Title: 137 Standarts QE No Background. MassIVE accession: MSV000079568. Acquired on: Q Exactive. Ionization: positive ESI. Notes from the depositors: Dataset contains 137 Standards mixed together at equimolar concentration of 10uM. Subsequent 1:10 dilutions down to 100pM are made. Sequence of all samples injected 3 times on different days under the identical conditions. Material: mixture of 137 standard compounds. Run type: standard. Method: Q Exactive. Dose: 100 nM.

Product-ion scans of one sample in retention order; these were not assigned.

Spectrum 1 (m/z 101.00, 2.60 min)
82.0118 = 37
82.9426 = 47
83.0498 = 1000
83.0864 = 27
89.0026 = 116
98.0080 = 29
101.0037 = 95

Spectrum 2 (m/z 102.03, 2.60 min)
78.9981 = 149
79.0185 = 1000
84.0532 = 48
88.0007 = 56
88.0238 = 290
91.0015 = 59
97.0082 = 403

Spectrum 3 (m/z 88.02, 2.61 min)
76.9990 = 411
79.0183 = 66
86.0043 = 1000
86.0073 = 293
88.0220 = 132

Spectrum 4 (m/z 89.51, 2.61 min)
75.4967 = 56
77.9994 = 278
87.0046 = 1000
87.5060 = 20

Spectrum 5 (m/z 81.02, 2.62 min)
79.0186 = 12
79.0549 = 125
81.0177 = 1000

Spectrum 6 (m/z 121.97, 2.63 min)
80.9457 = 746
98.9561 = 209
116.9665 = 1000
118.9706 = 11

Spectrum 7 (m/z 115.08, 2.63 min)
79.0550 = 67
91.9486 = 40
97.0286 = 50
97.0653 = 1000
97.1015 = 39

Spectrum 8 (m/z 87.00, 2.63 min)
77.9995 = 1000

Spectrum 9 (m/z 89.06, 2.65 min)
76.9989 = 34
77.9994 = 263
86.0036 = 83
87.0046 = 1000
89.0602 = 29

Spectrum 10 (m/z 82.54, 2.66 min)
80.0350 = 1000

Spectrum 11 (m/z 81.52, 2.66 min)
79.0185 = 1000
79.0549 = 951

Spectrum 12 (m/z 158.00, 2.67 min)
78.9977 = 142
97.0081 = 209
102.0919 = 88
106.9924 = 770
113.0738 = 11
117.0263 = 13
118.0826 = 12
125.0028 = 1000
158.0039 = 15

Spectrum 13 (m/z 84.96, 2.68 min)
84.9603 = 1000
85.0290 = 164
85.0517 = 18
85.0655 = 120

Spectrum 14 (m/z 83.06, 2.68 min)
77.9694 = 117
80.0350 = 617
83.0609 = 1000

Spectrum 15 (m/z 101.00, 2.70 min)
82.0118 = 93
82.9426 = 49
83.0497 = 1000
86.9457 = 20
87.0020 = 31
89.0023 = 150
98.0079 = 33
101.0037 = 44

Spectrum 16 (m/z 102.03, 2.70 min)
78.9975 = 217
79.0185 = 1000
84.0533 = 42
88.0238 = 303
91.0016 = 76
97.0082 = 365

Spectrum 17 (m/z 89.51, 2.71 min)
75.4968 = 50
77.9994 = 234
87.0046 = 1000
87.5057 = 23

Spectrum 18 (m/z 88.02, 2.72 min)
76.9984 = 731
79.0183 = 98
86.0043 = 1000
86.0079 = 143
88.0222 = 539

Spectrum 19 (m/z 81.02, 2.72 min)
76.8795 = 6
79.0185 = 27
79.0548 = 124
81.0177 = 1000

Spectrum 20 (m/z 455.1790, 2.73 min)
81.9142 = 11
89.0887 = 11
133.1235 = 11
134.0600 = 208
175.0728 = 164
236.7925 = 12
274.2033 = 11
308.1252 = 1000
340.3804 = 12

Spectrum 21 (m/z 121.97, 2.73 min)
80.9457 = 752
98.9561 = 231
116.9665 = 1000

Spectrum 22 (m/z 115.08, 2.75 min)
79.0551 = 37
90.9483 = 62
91.9487 = 47
97.0290 = 64
97.0653 = 1000

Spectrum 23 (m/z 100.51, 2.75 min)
76.9989 = 345
83.0498 = 1000
83.0862 = 348
86.0042 = 602
87.0023 = 49
89.0026 = 547
95.0094 = 59
98.0078 = 266

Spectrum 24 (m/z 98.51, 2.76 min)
77.9994 = 168
79.0551 = 16
80.9457 = 178
81.0706 = 69
87.0046 = 1000
89.9403 = 12
90.9483 = 71
96.0100 = 115

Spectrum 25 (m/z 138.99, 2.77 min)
79.9495 = 276
83.0499 = 16
84.9603 = 14
93.0705 = 15
97.9599 = 105
114.9713 = 28
115.9704 = 1000
116.9725 = 45
121.0286 = 105
121.1013 = 26

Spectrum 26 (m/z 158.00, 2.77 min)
78.9978 = 127
97.0081 = 302
102.0915 = 27
106.9924 = 897
125.0027 = 1000
158.0034 = 32

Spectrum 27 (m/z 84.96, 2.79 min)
84.9603 = 1000
85.0290 = 139
85.0515 = 23
85.0654 = 126

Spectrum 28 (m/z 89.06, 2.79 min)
76.9990 = 36
77.9994 = 267
86.0041 = 49
86.0080 = 14
87.0046 = 1000
89.0604 = 12

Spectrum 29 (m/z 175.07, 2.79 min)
84.9603 = 19
88.0220 = 121
130.0320 = 91
131.0856 = 25
133.0508 = 112
133.0603 = 19
133.9277 = 42
151.9382 = 102
175.0728 = 1000

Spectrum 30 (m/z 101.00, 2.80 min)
82.0117 = 57
82.9426 = 31
83.0498 = 1000
84.0895 = 24
86.0044 = 22
87.0019 = 35
89.0025 = 218
94.1254 = 21
98.0081 = 43
101.0039 = 38

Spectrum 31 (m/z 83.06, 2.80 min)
80.0353 = 780
83.0608 = 1000

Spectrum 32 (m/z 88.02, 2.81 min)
76.9984 = 530
86.0043 = 1000
86.0082 = 149
88.0222 = 132

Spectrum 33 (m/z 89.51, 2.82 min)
75.4967 = 62
77.9995 = 228
87.0047 = 1000
87.5057 = 19

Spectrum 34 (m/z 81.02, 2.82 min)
79.0186 = 13
79.0549 = 102
81.0177 = 1000

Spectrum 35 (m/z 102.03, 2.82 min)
78.9975 = 32
79.0186 = 1000
84.0532 = 38
86.9373 = 20
88.0238 = 237
91.0012 = 30
97.0080 = 229

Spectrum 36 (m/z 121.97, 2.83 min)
79.0186 = 14
80.9457 = 805
98.9561 = 226
116.9665 = 1000

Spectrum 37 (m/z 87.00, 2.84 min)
77.9993 = 1000

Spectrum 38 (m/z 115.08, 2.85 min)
79.0550 = 56
90.9483 = 62
91.9487 = 70
97.0291 = 45
97.0653 = 1000
97.1019 = 44

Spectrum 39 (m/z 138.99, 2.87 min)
79.0218 = 28
79.9495 = 261
83.0498 = 29
93.0704 = 40
97.9599 = 93
114.9711 = 30
115.9704 = 1000
116.9724 = 51
121.0287 = 123
138.9861 = 634

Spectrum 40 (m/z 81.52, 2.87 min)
79.0185 = 1000
79.0549 = 821

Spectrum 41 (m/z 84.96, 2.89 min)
84.9603 = 1000
85.0291 = 159
85.0653 = 130

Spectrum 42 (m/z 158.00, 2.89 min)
78.9976 = 172
84.9603 = 14
97.0080 = 281
102.0918 = 109
106.9923 = 1000
111.9688 = 18
125.0028 = 977
158.0035 = 27

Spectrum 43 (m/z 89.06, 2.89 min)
76.9990 = 39
77.9994 = 247
86.0043 = 44
87.0046 = 1000
89.0604 = 11

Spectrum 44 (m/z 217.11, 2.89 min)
89.0601 = 94
92.9114 = 52
101.0600 = 59
111.0445 = 675
129.0548 = 72
130.0325 = 83
155.0704 = 812
173.0809 = 1000
193.9474 = 304
217.1063 = 948

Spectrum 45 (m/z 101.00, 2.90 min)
82.0118 = 51
83.0498 = 1000
87.0023 = 32
89.0027 = 112
101.0038 = 93

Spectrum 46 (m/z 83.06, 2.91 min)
80.0348 = 230
83.0611 = 1000

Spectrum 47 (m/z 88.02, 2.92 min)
76.9988 = 823
85.0075 = 124
86.0043 = 1000
86.0081 = 219
88.0222 = 221

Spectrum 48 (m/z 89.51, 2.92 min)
77.9994 = 267
87.0047 = 1000

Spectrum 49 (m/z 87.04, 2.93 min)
85.0073 = 1000

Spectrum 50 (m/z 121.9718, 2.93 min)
80.9457 = 816
98.9561 = 243
116.9665 = 1000

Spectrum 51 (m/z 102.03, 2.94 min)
78.9977 = 142
79.0185 = 1000
84.0529 = 236
88.0238 = 360
97.0080 = 463

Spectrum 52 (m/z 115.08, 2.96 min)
79.0551 = 56
90.9485 = 49
91.9489 = 64
92.0002 = 50
97.0653 = 1000
97.1019 = 42

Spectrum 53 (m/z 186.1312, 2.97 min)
75.0267 = 251
77.0057 = 65
79.0217 = 172
93.0372 = 241
95.0166 = 64
99.0411 = 39
107.0530 = 78
127.0940 = 212
145.1041 = 321
163.1148 = 1000

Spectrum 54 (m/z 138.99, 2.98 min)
79.9495 = 231
84.9604 = 34
93.0705 = 48
97.9598 = 133
114.9714 = 18
115.9703 = 1000
116.9727 = 59
121.0288 = 144
121.1011 = 33
138.9861 = 675

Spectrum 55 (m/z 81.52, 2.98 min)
79.0186 = 1000
79.0548 = 595

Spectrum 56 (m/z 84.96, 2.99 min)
84.9603 = 1000
85.0290 = 143
85.0654 = 109

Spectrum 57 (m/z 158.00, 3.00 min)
78.9977 = 106
97.0079 = 241
102.0920 = 101
106.9924 = 866
111.9687 = 25
125.0027 = 1000
158.0038 = 29

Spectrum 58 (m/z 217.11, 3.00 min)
83.0500 = 100
101.0602 = 88
111.0443 = 616
129.0545 = 82
129.0701 = 83
130.0325 = 91
155.0703 = 894
173.0808 = 1000
193.9476 = 182
199.0965 = 104

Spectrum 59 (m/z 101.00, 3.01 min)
82.0117 = 34
83.0498 = 1000
83.0861 = 22
87.0021 = 33
89.0026 = 149
98.0079 = 43
101.0035 = 40

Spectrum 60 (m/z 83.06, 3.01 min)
80.0350 = 603
83.0610 = 1000

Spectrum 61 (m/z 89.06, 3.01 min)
76.9989 = 34
77.9994 = 224
86.0041 = 46
86.0076 = 30
87.0047 = 1000
89.0604 = 10

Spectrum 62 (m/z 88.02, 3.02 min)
76.9987 = 565
86.0043 = 1000
86.0081 = 180
88.0224 = 267

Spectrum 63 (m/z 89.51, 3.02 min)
77.9994 = 255
87.0046 = 1000

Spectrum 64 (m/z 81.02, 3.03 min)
77.8764 = 5
79.0186 = 20
79.0549 = 112
81.0177 = 1000

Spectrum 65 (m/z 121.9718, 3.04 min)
79.0186 = 14
80.9457 = 705
98.9561 = 234
116.9665 = 1000

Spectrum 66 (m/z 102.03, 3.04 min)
78.9977 = 234
79.0186 = 1000
84.0530 = 82
88.0237 = 257
91.0774 = 44
95.0693 = 44
97.0080 = 506

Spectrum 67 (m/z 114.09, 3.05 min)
79.0549 = 46
85.0487 = 10
90.9483 = 646
91.0581 = 92
96.0814 = 24
98.0489 = 10
105.8893 = 10
108.9586 = 42
114.0917 = 1000

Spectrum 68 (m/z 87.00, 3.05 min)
77.9994 = 1000

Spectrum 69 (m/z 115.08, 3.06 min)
90.9481 = 35
97.0654 = 1000
97.1017 = 48

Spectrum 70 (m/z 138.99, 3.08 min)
79.9495 = 259
83.0497 = 52
93.0705 = 46
97.9598 = 113
114.9711 = 53
115.9704 = 1000
116.9722 = 58
121.0286 = 131
121.1013 = 42
138.9860 = 714

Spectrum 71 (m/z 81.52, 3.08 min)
79.0185 = 1000
79.0548 = 604

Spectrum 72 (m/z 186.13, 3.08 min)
75.0267 = 259
77.0061 = 46
79.0216 = 236
93.0372 = 316
95.0165 = 138
107.0525 = 56
127.0941 = 185
145.1045 = 367
162.9072 = 69
163.1149 = 1000

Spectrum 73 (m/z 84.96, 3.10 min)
84.9603 = 1000
85.0291 = 209
85.0517 = 19
85.0655 = 123

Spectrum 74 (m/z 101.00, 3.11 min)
77.9968 = 31
82.0117 = 49
82.9428 = 24
83.0497 = 1000
83.0861 = 31
86.0042 = 41
89.0025 = 135
98.0073 = 22
98.1353 = 19
101.0034 = 49

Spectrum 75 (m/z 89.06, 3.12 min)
76.9987 = 50
77.9995 = 283
86.0035 = 65
87.0046 = 1000
89.0603 = 28

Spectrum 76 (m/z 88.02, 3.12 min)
76.9988 = 625
79.0222 = 88
86.0041 = 1000
86.0076 = 438
88.0223 = 297

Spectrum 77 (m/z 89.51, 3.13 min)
77.9994 = 273
87.0047 = 1000

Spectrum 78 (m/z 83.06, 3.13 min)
80.0352 = 403
83.0609 = 1000

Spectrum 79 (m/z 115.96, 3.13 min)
75.0267 = 861
88.0760 = 55
92.9486 = 87
93.0372 = 1000
98.0686 = 78
109.1276 = 47

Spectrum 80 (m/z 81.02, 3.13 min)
79.0185 = 12
79.0549 = 111
81.0177 = 1000

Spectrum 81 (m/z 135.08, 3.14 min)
79.0549 = 251
81.0187 = 46
91.0552 = 96
93.0707 = 86
95.0496 = 363
105.0703 = 51
107.0495 = 469
107.0857 = 1000
109.0650 = 59
135.0806 = 807

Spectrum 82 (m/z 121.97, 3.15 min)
80.9457 = 765
98.9561 = 208
116.9665 = 1000
121.9667 = 14

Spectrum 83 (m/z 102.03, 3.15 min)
78.9977 = 56
79.0185 = 1000
88.0237 = 201
90.0246 = 36
97.0083 = 340

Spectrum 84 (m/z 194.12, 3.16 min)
82.9338 = 71
116.9661 = 24
135.0443 = 203
136.1123 = 35
141.9706 = 227
142.9794 = 98
147.9573 = 25
156.9573 = 68
170.9735 = 455
194.1169 = 1000

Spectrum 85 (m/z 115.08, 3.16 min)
79.0550 = 61
90.9486 = 49
91.9491 = 50
97.0292 = 43
97.0654 = 1000

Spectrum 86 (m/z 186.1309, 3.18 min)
75.0268 = 225
77.0060 = 92
79.0216 = 200
93.0372 = 259
95.0163 = 92
107.0526 = 88
127.0938 = 141
145.1045 = 285
163.1149 = 1000
181.1261 = 34

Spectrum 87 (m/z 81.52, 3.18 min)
79.0185 = 1000
79.0550 = 632

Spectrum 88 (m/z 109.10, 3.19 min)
76.9989 = 188
81.0340 = 230
81.0703 = 409
86.0039 = 525
95.0097 = 64
109.1015 = 1000

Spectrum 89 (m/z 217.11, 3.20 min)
83.0499 = 65
89.0604 = 128
101.0601 = 64
111.0443 = 396
129.0546 = 61
155.0704 = 899
173.0810 = 1000
193.9475 = 174
199.0965 = 60
217.1064 = 657

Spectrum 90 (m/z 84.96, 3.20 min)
84.9603 = 1000
85.0289 = 155
85.0515 = 22
85.0655 = 104

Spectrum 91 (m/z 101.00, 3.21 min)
82.0119 = 36
83.0498 = 1000
89.0025 = 133
95.0094 = 27
101.0037 = 52

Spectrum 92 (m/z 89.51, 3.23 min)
75.4968 = 59
77.9994 = 265
84.5020 = 15
87.0046 = 1000
87.5063 = 32

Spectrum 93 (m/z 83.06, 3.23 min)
80.0351 = 579
83.0610 = 1000

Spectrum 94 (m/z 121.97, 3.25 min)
79.0186 = 24
80.9457 = 804
98.9561 = 214
116.9665 = 1000

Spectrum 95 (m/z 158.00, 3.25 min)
78.9975 = 182
97.0081 = 257
102.0919 = 113
106.9923 = 924
125.0028 = 1000
158.0033 = 45

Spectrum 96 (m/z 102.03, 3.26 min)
78.9977 = 71
79.0186 = 1000
84.0530 = 65
85.0291 = 39
88.0239 = 237
91.0016 = 76
93.0693 = 38
97.0078 = 271

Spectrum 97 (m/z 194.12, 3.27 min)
82.9338 = 40
116.9664 = 23
135.0442 = 288
136.1118 = 100
141.9706 = 312
142.9798 = 85
156.9583 = 31
160.9571 = 23
170.9733 = 483
194.1172 = 1000

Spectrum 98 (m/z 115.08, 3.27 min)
79.0548 = 43
91.9999 = 30
97.0653 = 1000
97.1016 = 64

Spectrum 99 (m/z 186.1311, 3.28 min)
75.0267 = 305
77.0061 = 83
79.0216 = 260
93.0371 = 267
95.0164 = 91
107.0528 = 106
127.0938 = 106
145.1045 = 370
163.1149 = 1000
181.1250 = 31

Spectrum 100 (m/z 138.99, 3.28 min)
79.0219 = 26
79.9496 = 277
83.0497 = 60
93.0704 = 61
97.9599 = 122
115.9703 = 1000
116.9720 = 61
121.0287 = 195
121.1013 = 55
138.9860 = 733
